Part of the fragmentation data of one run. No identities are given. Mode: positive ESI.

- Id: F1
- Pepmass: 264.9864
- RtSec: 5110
# peak_mz	Abund
221.9925	8
222.9767	100
223.9780	71
224.9787	30
264.9866	51
$$$$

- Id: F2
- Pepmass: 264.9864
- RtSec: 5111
# peak_mz	Abund
132.1044	38
133.0968	27
134.0833	6
177.1559	6
181.2356	9
205.2484	8
206.8794	6
219.1919	5
223.1672	6
229.2172	7
238.1657	4
246.2803	7
247.3007	100
248.2142	8
$$$$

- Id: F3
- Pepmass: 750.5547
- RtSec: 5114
# peak_mz	Abund
361.3779	27
364.2935	34
365.3875	5
387.4302	17
390.3148	100
392.3345	9
609.6080	13
626.6478	43
707.6520	16
732.7371	27
$$$$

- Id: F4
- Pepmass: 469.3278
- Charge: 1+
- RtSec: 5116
# peak_mz	Abund
171.0593	4
213.1156	5
221.1065	5
241.2892	4
327.3684	4
329.2218	100
330.2719	15
385.0719	5
395.4348	4
409.3158	23
410.3560	14
451.5389	52
452.5298	59
$$$$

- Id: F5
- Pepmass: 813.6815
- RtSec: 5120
# peak_mz	Abund
184.0613	100
673.6594	16
753.7730	8
754.7260	13
755.7446	9
771.7155	17
795.8741	25
796.6506	4
$$$$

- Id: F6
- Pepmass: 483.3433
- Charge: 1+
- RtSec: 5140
# peak_mz	Abund
165.1191	9
171.2146	8
210.9548	8
227.2058	10
283.2606	10
295.1642	8
329.2800	10
335.3679	8
349.3208	9
392.4385	8
423.4047	42
425.3091	19
440.1564	9
441.4609	11
447.4471	14
465.3071	100
466.4619	78
475.0550	38
$$$$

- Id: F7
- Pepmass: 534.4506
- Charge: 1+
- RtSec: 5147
# peak_mz	Abund
336.9563	23
377.2563	21
387.3585	32
428.3412	56
439.5326	25
449.3919	29
456.4222	38
471.3514	31
472.3555	23
474.3902	100
475.3769	63
476.3795	26
488.4151	21
490.3889	33
498.4611	34
499.5122	30
517.5619	58
525.7094	94
$$$$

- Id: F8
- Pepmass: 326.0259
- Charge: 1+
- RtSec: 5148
# peak_mz	Abund
147.0907	10
181.0897	8
193.1557	9
203.2431	8
221.1774	15
227.2387	9
266.0710	97
267.0800	19
268.3133	28
270.1263	15
281.1938	12
283.3426	17
284.3072	15
290.3102	24
307.3712	55
308.3065	100
309.2259	26
317.9198	8
$$$$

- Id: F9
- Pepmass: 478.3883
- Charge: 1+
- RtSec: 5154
# peak_mz	Abund
296.1300	8
371.3129	8
375.9680	7
392.4140	12
398.3668	12
399.3045	8
415.6719	10
418.2941	35
419.3369	37
420.3604	20
433.4689	7
435.2558	13
443.7039	14
459.4844	10
460.5044	100
461.4507	64
462.4088	13
469.4666	16
$$$$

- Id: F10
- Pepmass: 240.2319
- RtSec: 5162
# peak_mz	Abund
86.0488	40
96.9857	4
108.9249	11
125.1046	5
141.1118	6
151.1277	4
152.1464	6
178.0642	9
180.1935	45
181.0959	100
182.1425	49
184.1898	21
194.1400	20
195.1452	16
196.1567	13
198.1479	41
205.2076	8
$$$$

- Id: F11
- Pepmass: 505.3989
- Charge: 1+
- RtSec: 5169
# peak_mz	Abund
138.1241	14
285.3118	10
322.3433	11
403.3240	18
404.7159	13
420.4144	23
428.3472	14
431.3873	15
445.4385	76
447.4402	57
449.3158	14
460.9988	14
469.6685	18
470.6592	12
477.7419	12
486.8625	21
488.5667	50
497.0491	100
$$$$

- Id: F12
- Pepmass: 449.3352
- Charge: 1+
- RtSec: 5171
# peak_mz	Abund
85.0728	9
86.1199	6
141.1708	23
142.1286	23
179.0657	7
290.2581	29
291.2415	37
307.3200	7
308.2527	9
309.3103	8
361.3834	7
362.2703	7
367.3272	6
389.3526	23
391.2983	29
413.3501	11
431.4183	100
432.5244	13
$$$$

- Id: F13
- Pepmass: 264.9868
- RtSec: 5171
# peak_mz	Abund
207.0030	4
221.9925	9
222.9767	100
223.9780	72
224.9789	29
264.9867	70
$$$$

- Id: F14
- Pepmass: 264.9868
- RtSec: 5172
# peak_mz	Abund
81.0900	4
121.1493	8
133.0565	21
149.0325	6
151.1132	12
171.1195	5
177.1800	5
181.0026	8
191.1541	9
205.1966	14
219.1958	8
221.1005	8
223.0912	10
237.2320	11
247.2583	100
248.2186	8
$$$$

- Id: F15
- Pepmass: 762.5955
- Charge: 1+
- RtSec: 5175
# peak_mz	Abund
183.9640	100
184.9653	13
185.9860	6
621.5769	9
719.5121	9
744.7066	9
745.6661	6
$$$$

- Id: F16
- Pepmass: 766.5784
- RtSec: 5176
# peak_mz	Abund
184.0301	56
495.6544	5
526.5336	7
583.6462	4
625.6448	100
642.8155	5
707.6418	83
708.7512	6
723.7315	11
748.8561	7
749.7411	7
$$$$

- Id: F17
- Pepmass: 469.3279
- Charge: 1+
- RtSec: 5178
# peak_mz	Abund
170.9943	10
329.2291	100
330.2616	5
395.3627	6
409.1083	33
410.3600	13
411.2639	12
412.1964	6
433.4231	8
437.4749	4
439.4997	5
450.5499	10
451.4553	41
452.5351	51
$$$$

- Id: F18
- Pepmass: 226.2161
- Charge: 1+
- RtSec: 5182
# peak_mz	Abund
72.0920	10
100.1154	12
109.1410	8
152.1844	8
153.0112	6
164.0447	9
166.1784	50
171.0035	6
181.1690	14
185.0768	12
208.2579	100
209.2171	22
$$$$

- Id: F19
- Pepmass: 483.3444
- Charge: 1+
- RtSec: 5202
# peak_mz	Abund
176.9101	9
288.2975	7
295.1685	6
301.2757	8
329.2726	10
330.2574	7
343.3210	21
397.3400	17
423.3217	41
425.4332	22
437.4066	12
438.1887	7
441.4159	8
447.4870	13
451.4031	8
465.4665	100
466.4935	39
474.8721	17
$$$$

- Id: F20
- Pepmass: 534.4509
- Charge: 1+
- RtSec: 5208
# peak_mz	Abund
177.1174	8
214.1414	9
299.3358	9
312.3031	18
344.4214	8
354.3770	16
463.6709	13
474.4874	30
475.3573	11
476.5341	11
489.5899	8
492.3463	12
498.5781	13
505.5287	12
506.5738	9
516.5691	100
517.4537	35
525.7621	30
$$$$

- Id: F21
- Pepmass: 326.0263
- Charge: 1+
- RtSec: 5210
# peak_mz	Abund
111.0030	9
138.9123	11
182.0900	14
193.2424	8
195.1623	9
198.0414	10
211.1565	8
252.1386	11
254.1451	8
263.2612	10
265.2444	9
266.1458	55
267.1581	49
282.0437	8
284.2618	8
308.3217	100
309.3188	55
318.0651	25
$$$$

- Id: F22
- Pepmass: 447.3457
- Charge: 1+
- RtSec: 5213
# peak_mz	Abund
85.0506	32
99.0556	23
141.0779	100
148.9652	9
289.2023	94
307.2246	42
$$$$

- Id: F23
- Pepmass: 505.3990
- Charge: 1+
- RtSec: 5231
# peak_mz	Abund
297.1495	4
308.1810	4
319.0574	6
333.3593	10
387.3184	7
388.3378	12
391.4091	8
419.4765	17
433.5142	4
445.2649	28
446.3113	15
447.2890	24
448.1479	9
461.3962	7
475.1646	7
487.6506	100
489.0877	16
497.1469	49
$$$$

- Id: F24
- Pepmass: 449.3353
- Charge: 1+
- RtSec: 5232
# peak_mz	Abund
107.1234	29
149.0231	91
164.1814	48
179.0264	100
243.9554	36
277.7083	35
282.8056	35
287.0344	43
337.2393	54
381.0872	37
446.0947	31
$$$$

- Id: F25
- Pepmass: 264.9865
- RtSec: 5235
# peak_mz	Abund
221.9926	7
222.9768	100
223.9781	76
224.9789	28
264.9868	42
$$$$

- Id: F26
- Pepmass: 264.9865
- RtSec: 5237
# peak_mz	Abund
111.1108	5
123.0917	10
132.1576	33
133.1371	24
135.1639	10
153.0450	9
164.1702	6
177.0801	6
181.0638	8
191.1941	12
205.2294	11
207.0992	8
219.1798	7
223.1716	8
224.1992	7
229.1819	9
237.2675	10
247.2583	100
$$$$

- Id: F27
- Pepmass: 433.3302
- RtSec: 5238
# peak_mz	Abund
99.0429	15
127.0056	67
141.0883	100
149.0048	20
275.1706	92
289.1841	87
293.2168	38
307.3164	35
321.0436	23
322.8600	28
349.2450	11
373.3052	21
374.4185	9
375.2999	46
387.3062	9
415.4303	57
416.2860	41
424.8394	15
$$$$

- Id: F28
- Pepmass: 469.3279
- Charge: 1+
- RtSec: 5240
# peak_mz	Abund
329.2778	100
330.2893	9
349.3840	4
409.4196	20
410.3048	12
433.4597	5
450.5122	5
451.4506	51
452.5432	41
460.8667	8
$$$$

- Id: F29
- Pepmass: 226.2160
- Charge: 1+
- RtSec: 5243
# peak_mz	Abund
72.0492	8
86.0661	24
98.1227	5
127.0856	8
166.1577	92
167.1599	21
178.9463	5
180.1157	39
180.9913	5
183.1610	15
185.0991	6
185.9898	9
197.9749	6
208.1690	100
209.2287	17
$$$$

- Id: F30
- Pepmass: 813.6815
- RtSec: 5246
# peak_mz	Abund
184.0099	100
673.7657	13
753.7437	11
754.7610	15
755.7048	10
771.7233	10
795.8687	25
$$$$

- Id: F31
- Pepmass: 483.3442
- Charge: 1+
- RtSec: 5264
# peak_mz	Abund
191.1316	11
227.0947	14
301.3071	22
325.2859	14
329.2884	17
330.2679	15
343.3431	15
398.2596	20
399.3220	12
424.4308	12
425.4059	38
426.2322	13
439.4576	17
440.3923	12
447.4613	20
465.3963	97
466.4549	100
475.1537	32
$$$$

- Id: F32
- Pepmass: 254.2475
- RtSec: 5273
# peak_mz	Abund
72.0426	8
139.1315	5
174.0246	5
183.1543	9
190.0865	8
191.2184	5
194.1573	14
195.8620	10
212.2382	11
213.1240	8
219.0108	25
227.1399	6
236.1804	100
237.2242	66
238.1430	4
$$$$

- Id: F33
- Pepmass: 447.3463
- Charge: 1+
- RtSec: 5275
# peak_mz	Abund
85.0655	25
99.0536	22
141.0662	90
148.9865	10
289.1482	100
307.2158	39
$$$$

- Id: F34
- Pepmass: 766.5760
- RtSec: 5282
# peak_mz	Abund
184.0371	62
493.5887	4
495.5657	7
526.4773	8
625.6807	100
707.6773	81
708.8262	9
723.6667	14
748.7428	10
749.6855	9
$$$$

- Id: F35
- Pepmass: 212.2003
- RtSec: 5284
# peak_mz	Abund
58.0308	6
74.0786	6
111.0961	8
112.0770	9
114.1556	8
122.0908	16
124.1610	11
127.1003	16
128.9961	8
141.1352	47
142.1078	19
149.1197	13
152.1331	100
153.0824	69
154.2036	8
164.8533	20
177.1895	12
180.2205	7
$$$$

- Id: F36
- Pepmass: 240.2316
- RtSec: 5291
# peak_mz	Abund
97.0587	10
123.0848	8
137.9624	14
152.0222	8
155.1436	12
167.1157	8
179.1411	12
180.0792	61
181.1890	100
181.9703	86
182.9832	9
194.1476	18
196.1453	21
197.1241	14
198.1309	34
222.2414	88
223.0350	7
224.1145	8
$$$$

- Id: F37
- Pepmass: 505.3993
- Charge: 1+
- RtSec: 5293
# peak_mz	Abund
223.0356	9
255.1281	7
306.2592	10
403.6779	9
408.6896	11
420.2998	16
443.5251	9
445.4111	38
446.4711	9
447.4223	32
448.0970	10
461.2620	16
469.5009	13
475.5790	11
477.5131	10
487.5440	100
488.5833	57
497.2197	25
$$$$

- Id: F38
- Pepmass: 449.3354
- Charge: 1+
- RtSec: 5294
# peak_mz	Abund
128.9555	37
132.9634	37
137.9999	56
149.0237	80
150.0269	100
178.8868	38
179.0276	100
190.1641	37
200.8993	42
257.8813	40
366.1996	36
391.2360	64
$$$$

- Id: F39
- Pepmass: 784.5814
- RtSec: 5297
# peak_mz	Abund
183.9648	88
184.8771	8
600.6868	6
601.7053	18
643.5878	4
724.5372	16
725.6140	100
726.8013	6
766.4471	9
767.5967	8
$$$$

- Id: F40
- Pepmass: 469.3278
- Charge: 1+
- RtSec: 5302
# peak_mz	Abund
329.2419	100
330.2712	14
367.2752	5
409.4654	14
410.4189	5
411.4433	5
450.4961	7
451.4560	55
452.5091	36
460.5639	5
$$$$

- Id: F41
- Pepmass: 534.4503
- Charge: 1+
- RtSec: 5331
# peak_mz	Abund
177.2032	8
327.2408	10
394.4390	10
439.2004	9
447.1980	10
449.2148	25
452.3873	9
460.4527	9
473.5560	19
474.4636	31
475.3263	11
476.3416	19
490.4052	13
492.5410	19
498.5127	14
516.4803	100
517.5940	40
525.6857	11
$$$$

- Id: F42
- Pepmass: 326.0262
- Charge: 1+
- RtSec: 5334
# peak_mz	Abund
109.1463	8
139.1541	11
181.1478	16
182.0686	9
211.0587	8
225.1666	8
234.1140	12
239.2292	11
248.8886	15
251.8106	7
266.1427	100
267.0928	24
279.1239	7
289.2543	10
291.2455	11
307.3072	34
308.2602	78
309.3185	33
$$$$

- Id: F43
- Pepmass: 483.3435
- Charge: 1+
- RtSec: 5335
# peak_mz	Abund
173.1677	7
329.1384	22
330.2759	8
343.2584	11
351.3085	6
395.3460	15
398.1855	11
399.2556	12
401.3372	8
409.4043	10
423.3300	36
425.2306	19
439.4660	6
441.4550	9
447.3384	7
464.2541	6
465.5599	100
474.8191	27
$$$$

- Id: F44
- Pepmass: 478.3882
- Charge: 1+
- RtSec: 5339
# peak_mz	Abund
123.1016	16
337.3238	15
347.2970	16
349.1447	10
378.2994	14
393.3973	13
397.4871	16
415.1916	15
419.4856	30
420.4836	30
421.2573	11
434.1292	29
434.7339	11
435.3568	9
436.0929	21
460.4307	100
461.5314	55
470.1294	14
$$$$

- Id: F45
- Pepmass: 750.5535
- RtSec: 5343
# peak_mz	Abund
361.3500	25
364.4046	17
365.3267	7
387.4196	17
390.3541	100
392.4357	13
609.6151	17
626.7433	91
627.7160	8
652.8246	5
665.2191	5
692.3618	4
707.7112	20
714.6726	4
732.8011	28
$$$$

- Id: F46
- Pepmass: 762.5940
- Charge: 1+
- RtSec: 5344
# peak_mz	Abund
183.9806	100
184.9548	14
186.0158	7
378.4432	4
621.6174	14
663.5217	7
719.5319	11
720.6437	4
744.6353	8
745.7248	12
$$$$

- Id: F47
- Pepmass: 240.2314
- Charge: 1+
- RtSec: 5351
# peak_mz	Abund
84.0068	7
134.1035	5
140.1263	8
153.1754	6
155.1786	10
163.0444	11
164.1656	5
180.2303	23
181.1475	86
181.9833	100
198.1425	22
223.2322	38
$$$$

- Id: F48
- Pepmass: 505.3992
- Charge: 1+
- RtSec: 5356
# peak_mz	Abund
250.1926	9
253.2574	8
313.3232	10
329.1570	7
386.1848	7
411.1559	8
416.9825	12
420.2155	8
442.6625	7
443.7610	12
445.2742	47
447.2645	10
461.2954	13
469.3480	17
486.7001	11
487.5462	100
488.3097	16
496.7902	45
$$$$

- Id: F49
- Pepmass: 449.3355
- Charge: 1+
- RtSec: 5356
# peak_mz	Abund
98.0261	37
123.9377	43
133.1367	35
138.0002	54
146.0963	44
149.0240	73
150.0265	83
179.0257	100
202.9588	45
213.1923	36
231.7388	46
257.1004	38
293.8896	42
359.1448	37
374.2100	42
390.4722	35
411.7260	39
$$$$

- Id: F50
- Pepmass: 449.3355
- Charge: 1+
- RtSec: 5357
# peak_mz	Abund
85.0953	37
99.0625	12
141.1507	71
142.1093	52
149.0390	11
179.0179	10
290.1571	50
291.1783	90
305.1709	14
308.3022	31
309.3239	25
352.3618	12
389.2596	42
391.3703	21
392.3395	20
407.3384	14
430.8256	14
431.5267	100
$$$$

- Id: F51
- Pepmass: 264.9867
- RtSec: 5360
# peak_mz	Abund
221.9927	6
222.9768	100
223.9781	76
224.9788	29
264.9867	32
$$$$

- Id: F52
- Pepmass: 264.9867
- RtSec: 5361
# peak_mz	Abund
109.0639	6
123.0591	11
133.1595	26
134.1284	21
135.0941	7
149.0924	13
165.1673	9
166.9919	10
177.1958	8
181.0938	6
204.2099	8
205.1522	20
207.1171	7
219.1910	24
223.1501	7
229.2320	10
246.3080	16
247.2331	100
$$$$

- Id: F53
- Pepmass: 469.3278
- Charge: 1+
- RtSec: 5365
# peak_mz	Abund
329.2820	100
330.1801	13
385.3737	6
391.4483	5
409.2690	22
413.1304	5
427.3961	5
450.4640	7
451.4612	54
452.5010	45
461.1168	6
$$$$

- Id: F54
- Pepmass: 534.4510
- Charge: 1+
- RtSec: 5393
# peak_mz	Abund
185.0697	12
334.2567	13
365.1370	20
383.3278	10
429.0296	12
447.4998	12
452.3499	19
461.5301	14
471.3804	11
474.2719	39
475.3622	26
476.3194	44
477.4459	17
491.5132	10
499.0316	14
516.5369	100
517.4684	59
525.6061	11
$$$$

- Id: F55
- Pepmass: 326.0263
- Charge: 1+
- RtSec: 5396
# peak_mz	Abund
99.0454	11
127.0961	7
143.0381	5
181.0441	6
183.1167	6
207.2354	7
208.1888	6
213.2723	7
237.1860	6
244.0923	7
265.2382	16
266.1852	59
267.2304	30
270.2952	6
284.3059	19
307.3654	18
308.3243	100
316.9846	7
$$$$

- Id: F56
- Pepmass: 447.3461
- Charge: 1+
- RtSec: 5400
# peak_mz	Abund
85.0227	24
99.0376	19
141.0533	89
148.9446	10
289.1226	100
307.1938	44
429.3880	4
$$$$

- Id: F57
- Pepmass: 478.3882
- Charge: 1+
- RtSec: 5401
# peak_mz	Abund
179.0285	9
291.0847	12
393.2480	29
396.2565	15
397.4347	15
410.7673	11
418.2280	56
419.3187	22
420.3711	69
421.4763	22
436.2351	11
442.3209	10
459.9731	37
460.6546	100
461.5016	80
463.8849	10
469.0804	17
470.0228	19
$$$$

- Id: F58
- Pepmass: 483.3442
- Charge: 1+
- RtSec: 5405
# peak_mz	Abund
253.1246	12
329.2644	28
352.3755	13
398.3695	18
406.2995	11
409.3885	11
421.4704	11
423.4152	44
425.3288	15
437.5382	10
441.4601	12
447.5253	18
448.3157	10
453.2115	12
453.9971	12
465.0007	51
466.5404	100
475.1235	9
$$$$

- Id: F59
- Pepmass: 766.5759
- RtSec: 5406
# peak_mz	Abund
184.0109	75
493.5458	4
495.5911	11
521.6139	8
625.6708	94
706.5153	7
707.6135	100
708.7268	6
723.6601	26
748.7149	12
749.6336	16
$$$$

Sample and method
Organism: Papio anubis
Mass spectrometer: LTQ Orbitrap Velos (Thermo Scientific)
Preparation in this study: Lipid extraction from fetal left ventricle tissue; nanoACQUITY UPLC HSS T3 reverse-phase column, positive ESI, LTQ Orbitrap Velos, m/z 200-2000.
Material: fetal cardiac tissue
Data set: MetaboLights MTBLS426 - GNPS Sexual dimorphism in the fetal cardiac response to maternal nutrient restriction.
